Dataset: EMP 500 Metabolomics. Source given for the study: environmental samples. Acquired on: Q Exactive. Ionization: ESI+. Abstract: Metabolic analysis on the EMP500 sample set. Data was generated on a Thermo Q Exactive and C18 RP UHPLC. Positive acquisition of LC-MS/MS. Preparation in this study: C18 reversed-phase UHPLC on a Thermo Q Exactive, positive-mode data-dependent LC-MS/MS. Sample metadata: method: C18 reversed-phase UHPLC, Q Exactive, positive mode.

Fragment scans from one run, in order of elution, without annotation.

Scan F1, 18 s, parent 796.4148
strong (>30%): 80.9480
medium (5-30%): 294.7821 292.7845 290.7881 98.9189 96.9218 82.9450
weak (<5%): 350.7447 256.8217 254.8241 234.8275 198.8625 196.8658 138.9069
